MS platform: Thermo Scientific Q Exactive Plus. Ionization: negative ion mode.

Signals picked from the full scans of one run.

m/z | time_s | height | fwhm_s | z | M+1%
332.1467 | 254 | 2.7e5 | 5 | 1 | 13
305.0814 | 254 | 2.5e5 | 5 | 1 | 10
176.0389 | 254 | 1.7e5 | 5 | - | -
431.1785 | 255 | 2.4e5 | 5 | 1 | 16
704.3475 | 256 | 3.8e5 | 3 | 1 | 30
539.2138 | 256 | 1.1e5 | 4 | 1 | 30
360.1416 | 257 | 3.8e5 | 7 | 1 | 16
330.2037 | 257 | 1.1e5 | 4 | 1 | 15
329.1833 | 258 | 1.9e5 | 4 | 1 | 15
386.1095 | 259 | 1.2e6 | 4 | 1 | 18
449.1050 | 259 | 1.1e5 | 4 | 1 | 19
739.1878 | 259 | 1.1e5 | 4 | 1 | 39
251.1041 | 259 | 5.1e5 | 4 | 1 | 14
153.0195 | 259 | 2.5e5 | 8 | 1 | 10
272.1620 | 259 | 2.1e5 | 4 | 1 | 12
387.1889 | 259 | 2.1e5 | 5 | 1 | 19
232.9764 | 260 | 1.7e5 | 6 | - | -
302.1724 | 260 | 1.4e5 | 4 | 1 | 14
373.1731 | 261 | 5.9e5 | 6 | 1 | 15
677.1396 | 261 | 2.7e5 | 3 | 1 | 31
342.1308 | 261 | 1.4e5 | 8 | - | -
355.1039 | 261 | 1.4e5 | 4 | - | -
316.1517 | 262 | 4.1e5 | 8 | 1 | 13
274.0937 | 262 | 3.1e5 | 4 | 1 | 12
316.1879 | 262 | 1.2e5 | 4 | 1 | 15
274.0395 | 262 | 1.1e5 | 4 | - | -
545.1296 | 262 | 1.0e5 | 3 | - | -
112.9856 | 262 | 5.8e5 | 47 | - | -
328.1881 | 262 | 2.9e5 | 5 | 1 | 14
278.1149 | 263 | 1.0e6 | 4 | 1 | 14
618.2201 | 263 | 1.2e5 | 4 | 1 | 26
597.1830 | 263 | 1.1e5 | 3 | 1 | 34
557.2241 | 263 | 3.2e5 | 4 | 1 | 22
292.1518 | 263 | 2.4e5 | 5 | - | -
459.3193 | 264 | 2.8e5 | 4 | 1 | 25
161.0821 | 264 | 2.7e5 | 4 | 1 | 9
297.1435 | 264 | 1.5e5 | 6 | 1 | 10
350.1361 | 264 | 1.2e5 | 4 | 1 | 18
472.1590 | 265 | 5.7e5 | 3 | 1 | 24
344.1831 | 266 | 1.8e5 | 4 | 1 | 11
